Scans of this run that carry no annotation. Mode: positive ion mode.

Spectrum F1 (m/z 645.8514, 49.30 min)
```text
637.0097|100
637.6790|62
525.1563|41
273.8747|11
251.8507|10
364.0822|10
341.9277|10
593.6564|7
615.3073|7
385.6943|6
295.6827|6
628.2739|6
221.2014|6
177.2027|6
229.7966|6
357.3025|5
313.2483|5
407.9910|5
635.2138|5
265.2757|4
526.2230|4
319.9918|4
627.2506|4
429.7010|4
```

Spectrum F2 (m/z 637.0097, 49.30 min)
```text
525.0522|100
592.9608|26
341.9030|24
229.7822|21
615.0406|19
357.3145|18
319.7748|17
221.1518|16
363.8390|16
516.4755|13
265.1194|13
385.9675|11
615.7235|10
133.1698|10
407.8537|9
177.0627|8
397.3126|7
502.6880|6
473.7626|6
353.1204|5
243.2575|5
309.1746|5
577.3233|5
326.3797|4
539.8868|4
480.6610|4
364.6976|4
526.0092|4
```

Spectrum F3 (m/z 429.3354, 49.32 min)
```text
235.0997|100
384.2886|37
382.2481|17
412.2534|12
411.4488|11
385.3766|9
410.6786|8
338.3437|5
366.3732|5
383.2103|5
269.1494|4
409.2111|4
```

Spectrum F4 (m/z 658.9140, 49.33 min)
```text
650.1562|100
525.1750|42
649.0385|26
651.1547|19
606.3314|10
525.9639|8
628.3524|7
251.7734|7
641.4790|7
640.5183|6
647.9503|6
639.4226|6
177.1443|6
406.3992|6
354.9910|6
398.8769|6
295.7522|5
265.2555|5
656.5606|4
642.5543|4
376.9698|4
```

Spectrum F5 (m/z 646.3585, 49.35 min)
```text
636.9634|100
637.6891|60
525.0632|26
628.1931|7
385.9662|7
341.8687|7
627.1156|6
273.8430|6
615.2052|5
592.8755|5
357.2352|5
229.8407|5
363.7435|5
526.0834|4
177.1800|4
```

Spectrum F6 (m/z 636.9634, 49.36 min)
```text
525.1389|100
341.9643|25
229.7602|25
319.8104|23
363.9086|22
273.8335|20
592.6779|18
357.2733|17
385.7549|17
615.0768|16
251.8539|15
221.2571|15
313.2110|12
265.2523|10
295.7071|9
309.2178|9
449.6871|7
561.6899|7
407.8742|7
317.7593|6
516.7418|6
133.1351|6
405.9678|6
593.5706|6
502.8248|5
480.5675|5
282.3322|5
```

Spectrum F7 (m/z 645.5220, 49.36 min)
```text
636.9399|100
525.0972|54
637.6760|54
593.2401|16
615.2314|15
385.9222|13
363.9925|12
627.2289|12
221.2484|11
251.8795|10
408.1143|10
273.7947|10
357.2682|8
177.1915|8
628.2031|8
229.8494|7
635.5567|7
313.3588|7
265.3108|7
341.8308|6
317.7418|6
526.0740|6
629.0789|6
319.9384|6
516.2086|5
207.8222|5
517.0488|4
353.2569|4
```

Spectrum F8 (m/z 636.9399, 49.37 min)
```text
524.9479|100
385.8682|42
221.2058|41
593.1346|35
615.2967|33
341.7803|32
273.7751|29
363.7568|26
265.1014|25
319.9976|23
516.4719|21
407.8051|18
313.3658|18
177.1737|18
251.7441|18
317.6841|14
429.9873|13
357.2761|12
480.6654|12
295.7263|11
339.1935|11
309.2910|10
133.1213|9
613.9935|9
564.5392|8
577.5229|8
573.3094|7
282.2609|7
568.5079|7
340.8797|7
441.3185|7
608.5751|6
426.1658|6
207.8015|6
427.7124|6
617.5414|5
```

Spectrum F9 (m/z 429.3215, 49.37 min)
```text
235.2035|100
384.2450|29
382.3209|15
411.4010|14
412.2280|14
336.3820|8
385.3020|6
366.2343|6
383.3795|5
338.3853|5
409.1969|5
```

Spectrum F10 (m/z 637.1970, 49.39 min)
```text
525.0069|100
251.8307|26
341.8857|23
385.9860|18
319.7240|17
221.1877|17
363.9432|16
407.9085|16
593.0452|14
615.0334|13
265.1691|12
357.3184|12
516.5409|11
295.7998|10
313.2542|9
494.2747|9
615.7823|7
207.8620|7
474.0383|6
353.3120|5
427.9418|4
326.2629|4
577.3091|4
526.0083|4
```

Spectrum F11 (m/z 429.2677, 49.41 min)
```text
235.1576|100
384.3663|22
412.2580|15
383.7099|15
382.3387|14
411.2425|13
336.4081|8
385.2915|5
269.2393|5
409.1283|4
```

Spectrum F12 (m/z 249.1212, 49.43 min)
```text
231.1286|100
205.2528|23
213.0126|19
187.9309|5
```

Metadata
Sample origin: Halococcoides cellulosivorans
Instrument: LTQ XL
Material: archaeal biomass lipid extract
Setting: hypersaline lake isolate
Title: Lipidome of archaea From Hypersaline Lakes2
Tags: amylolytic natronoarchaea, sulfur-respiring haloarchaea, hypersaline lakes, lipids, archaea
